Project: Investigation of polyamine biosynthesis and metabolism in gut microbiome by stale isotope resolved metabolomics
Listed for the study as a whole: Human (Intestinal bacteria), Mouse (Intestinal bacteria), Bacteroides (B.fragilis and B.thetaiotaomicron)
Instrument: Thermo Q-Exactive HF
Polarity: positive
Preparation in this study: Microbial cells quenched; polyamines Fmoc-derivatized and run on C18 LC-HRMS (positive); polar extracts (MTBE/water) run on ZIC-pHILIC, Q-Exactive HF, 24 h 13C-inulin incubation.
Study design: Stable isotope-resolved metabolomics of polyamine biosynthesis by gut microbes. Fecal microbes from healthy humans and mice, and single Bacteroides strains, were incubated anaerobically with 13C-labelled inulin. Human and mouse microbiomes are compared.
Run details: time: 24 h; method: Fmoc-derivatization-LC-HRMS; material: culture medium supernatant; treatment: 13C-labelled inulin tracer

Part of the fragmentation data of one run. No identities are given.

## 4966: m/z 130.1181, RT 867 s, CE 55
• 89.116 (38)
• 88.113 (999)

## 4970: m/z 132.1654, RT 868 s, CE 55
• 132.166 (107)
• 90.119 (49)
• 89.116 (999)
• 88.113 (552)
• 87.100 (32)

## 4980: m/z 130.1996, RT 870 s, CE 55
• 89.116 (43)
• 88.113 (999)
• 86.097 (37)

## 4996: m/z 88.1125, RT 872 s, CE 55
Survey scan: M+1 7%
• 88.113 (999)
• 72.045 (128)
• 70.066 (50)
• 61.029 (197)
• 57.035 (10)
• 56.926 (10)
• 53.003 (27)

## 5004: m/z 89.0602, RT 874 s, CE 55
• 83.975 (39)
• 72.081 (49)
• 72.045 (829)
• 71.083 (32)
• 70.066 (37)
• 61.029 (999)
• 53.003 (57)

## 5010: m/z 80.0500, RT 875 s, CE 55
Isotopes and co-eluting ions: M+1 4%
• 80.050 (999)
• 63.999 (9)
• 53.039 (33)

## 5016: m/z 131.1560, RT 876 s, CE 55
• 89.116 (112)
• 88.113 (999)

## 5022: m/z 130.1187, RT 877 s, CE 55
• 88.113 (999)

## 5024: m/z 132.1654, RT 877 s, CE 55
• 132.166 (117)
• 90.119 (57)
• 89.116 (999)
• 88.113 (560)
• 87.100 (30)

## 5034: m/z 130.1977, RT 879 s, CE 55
• 89.116 (32)
• 88.113 (999)

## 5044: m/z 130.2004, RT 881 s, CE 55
• 89.116 (51)
• 88.113 (999)

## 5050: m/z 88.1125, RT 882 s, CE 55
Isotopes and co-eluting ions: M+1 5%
• 88.113 (999)
• 78.085 (12)
• 72.045 (152)
• 70.066 (29)
• 61.029 (205)
• 56.050 (12)
• 53.003 (48)

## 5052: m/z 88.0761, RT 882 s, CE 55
• 88.076 (999)
• 73.065 (19)
• 72.999 (23)
• 72.045 (376)
• 70.066 (137)
• 69.071 (23)
• 61.029 (520)
• 60.045 (26)
• 58.066 (26)
• 55.019 (29)
• 53.998 (20)
• 53.003 (331)

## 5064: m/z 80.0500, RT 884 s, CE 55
• 80.050 (999)
• 63.998 (11)
• 53.039 (34)

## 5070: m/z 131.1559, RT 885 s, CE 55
• 89.116 (143)
• 88.113 (999)

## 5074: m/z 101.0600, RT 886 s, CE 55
• 101.060 (34)
• 74.097 (700)
• 74.061 (54)
• 73.065 (276)
• 72.081 (109)
• 69.034 (47)
• 60.082 (187)
• 60.045 (60)
• 59.061 (999)
• 58.066 (301)
• 58.030 (33)
• 55.055 (46)

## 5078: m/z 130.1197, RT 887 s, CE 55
• 89.116 (45)
• 88.113 (999)

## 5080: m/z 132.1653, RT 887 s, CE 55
• 132.166 (110)
• 90.119 (57)
• 89.116 (999)
• 88.113 (614)
• 87.100 (33)

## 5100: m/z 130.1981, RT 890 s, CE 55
• 89.116 (48)
• 88.113 (999)

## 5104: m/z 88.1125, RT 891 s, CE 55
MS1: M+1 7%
• 88.113 (999)
• 72.045 (123)
• 70.066 (53)
• 61.029 (213)
• 53.003 (44)

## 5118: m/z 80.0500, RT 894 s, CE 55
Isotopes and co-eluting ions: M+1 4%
• 80.050 (999)
• 63.998 (11)
• 53.039 (33)

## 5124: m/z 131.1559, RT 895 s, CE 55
• 89.116 (136)
• 88.113 (999)

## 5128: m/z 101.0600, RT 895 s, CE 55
• 101.060 (37)
• 74.097 (710)
• 74.061 (59)
• 73.065 (266)
• 72.081 (119)
• 69.034 (38)
• 60.082 (197)
• 60.045 (76)
• 59.061 (999)
• 58.066 (306)
• 55.055 (42)

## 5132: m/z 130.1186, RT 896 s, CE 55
• 89.116 (35)
• 88.113 (999)

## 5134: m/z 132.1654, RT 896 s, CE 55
• 132.166 (108)
• 90.119 (55)
• 89.116 (999)
• 88.113 (604)

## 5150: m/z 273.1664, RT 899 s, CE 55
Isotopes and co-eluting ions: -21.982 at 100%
• 273.167 (999)
• 230.140 (389)
• 151.142 (242)
• 148.087 (265)
• 124.087 (378)
• 93.070 (232)
• 88.076 (212)
• 57.071 (346)

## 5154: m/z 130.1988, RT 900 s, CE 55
• 89.116 (44)
• 88.113 (999)

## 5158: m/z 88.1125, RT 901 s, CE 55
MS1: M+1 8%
• 88.113 (999)
• 72.045 (159)
• 70.066 (30)
• 61.029 (190)
• 58.066 (14)
• 53.003 (22)

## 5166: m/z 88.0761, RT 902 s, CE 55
• 88.076 (999)
• 72.045 (284)
• 70.066 (108)
• 69.071 (27)
• 61.029 (464)
• 53.003 (103)

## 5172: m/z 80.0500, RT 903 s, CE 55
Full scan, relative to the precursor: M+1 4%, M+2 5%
• 80.050 (999)
• 63.999 (11)
• 53.039 (31)

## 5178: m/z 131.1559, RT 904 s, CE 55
• 89.116 (117)
• 88.113 (999)

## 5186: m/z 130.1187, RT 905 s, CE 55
• 88.113 (999)
• 86.097 (34)

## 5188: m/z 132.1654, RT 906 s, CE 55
• 132.166 (109)
• 90.119 (52)
• 89.116 (999)
• 88.113 (584)
• 87.100 (34)

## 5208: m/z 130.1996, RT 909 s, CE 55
• 89.116 (47)
• 88.113 (999)

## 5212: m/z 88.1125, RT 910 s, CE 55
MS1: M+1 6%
• 88.112 (999)
• 72.999 (13)
• 72.045 (123)
• 70.066 (26)
• 61.029 (163)
• 53.003 (22)

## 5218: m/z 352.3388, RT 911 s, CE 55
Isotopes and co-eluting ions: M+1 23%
• 116.053 (131)
• 114.074 (155)
• 105.073 (54)
• 102.038 (44)
• 100.058 (124)
• 96.995 (53)
• 95.016 (206)
• 93.037 (999)
• 91.058 (709)
• 83.086 (44)
• 81.001 (102)
• 79.022 (420)
• 77.042 (842)
• 75.027 (184)
• 69.071 (91)
• 61.011 (119)
• 57.071 (96)
• 55.055 (51)

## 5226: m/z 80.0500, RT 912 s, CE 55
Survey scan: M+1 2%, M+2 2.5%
• 80.050 (999)
• 63.999 (11)
• 53.039 (35)

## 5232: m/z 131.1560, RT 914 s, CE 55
• 89.116 (120)
• 88.113 (999)

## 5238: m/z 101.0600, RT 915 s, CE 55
• 101.060 (30)
• 74.097 (699)
• 74.061 (65)
• 73.065 (217)
• 72.081 (117)
• 69.034 (38)
• 60.082 (179)
• 60.045 (66)
• 59.061 (999)
• 58.066 (328)
• 58.030 (31)
• 55.055 (34)

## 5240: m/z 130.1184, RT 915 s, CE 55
• 89.116 (31)
• 88.113 (999)

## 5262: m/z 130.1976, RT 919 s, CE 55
• 89.116 (43)
• 88.113 (999)
• 86.097 (41)

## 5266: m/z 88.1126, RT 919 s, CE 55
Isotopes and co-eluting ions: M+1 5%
• 88.113 (999)
• 72.045 (180)
• 70.066 (24)
• 61.029 (181)
• 53.003 (23)

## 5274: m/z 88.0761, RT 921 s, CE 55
• 88.076 (999)
• 72.045 (320)
• 70.066 (178)
• 61.029 (443)
• 53.003 (102)

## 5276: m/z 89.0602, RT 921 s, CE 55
• 87.004 (87)
• 72.082 (49)
• 72.045 (845)
• 70.066 (38)
• 61.029 (999)
• 53.003 (77)

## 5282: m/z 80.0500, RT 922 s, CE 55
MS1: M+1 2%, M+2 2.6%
• 80.050 (999)
• 63.999 (10)
• 53.039 (31)

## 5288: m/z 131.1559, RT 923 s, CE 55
• 89.116 (123)
• 88.113 (999)

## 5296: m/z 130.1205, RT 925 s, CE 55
• 89.116 (35)
• 88.113 (999)

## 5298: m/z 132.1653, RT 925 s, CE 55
• 132.166 (108)
• 90.119 (55)
• 89.116 (999)
• 88.113 (594)
• 87.100 (30)

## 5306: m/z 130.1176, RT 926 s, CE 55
• 89.116 (57)
• 88.113 (999)

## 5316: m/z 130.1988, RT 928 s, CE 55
• 89.116 (57)
• 88.113 (999)

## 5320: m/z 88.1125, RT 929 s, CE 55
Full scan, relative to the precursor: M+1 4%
• 88.113 (999)
• 79.114 (10)
• 72.045 (145)
• 70.066 (18)
• 61.029 (186)
• 53.003 (26)

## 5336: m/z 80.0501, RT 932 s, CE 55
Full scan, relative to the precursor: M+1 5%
• 80.050 (999)
• 63.999 (10)
• 53.039 (29)

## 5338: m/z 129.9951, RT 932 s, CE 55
• 88.113 (999)

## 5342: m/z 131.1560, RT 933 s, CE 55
• 89.116 (86)
• 88.113 (999)

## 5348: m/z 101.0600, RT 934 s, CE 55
• 101.060 (31)
• 74.097 (645)
• 74.061 (63)
• 73.065 (220)
• 72.081 (117)
• 69.034 (39)
• 60.082 (190)
• 60.045 (60)
• 59.061 (999)
• 58.066 (300)
• 58.030 (33)
• 55.055 (33)

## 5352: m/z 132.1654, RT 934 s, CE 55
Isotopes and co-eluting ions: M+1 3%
• 132.166 (101)
• 90.119 (52)
• 89.116 (999)
• 88.113 (560)
• 87.100 (31)

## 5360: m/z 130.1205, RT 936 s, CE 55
• 89.116 (44)
• 88.113 (999)
• 86.097 (47)

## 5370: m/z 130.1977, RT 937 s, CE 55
• 89.116 (46)
• 88.113 (999)

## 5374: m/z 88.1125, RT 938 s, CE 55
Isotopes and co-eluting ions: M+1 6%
• 88.113 (999)
• 72.045 (150)
• 70.066 (47)
• 61.029 (184)
• 53.003 (23)

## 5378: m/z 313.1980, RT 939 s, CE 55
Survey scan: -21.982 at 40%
• 210.169 (736)
• 145.151 (728)
• 75.030 (661)
• 60.082 (792)
• 59.009 (669)
• 57.071 (999)
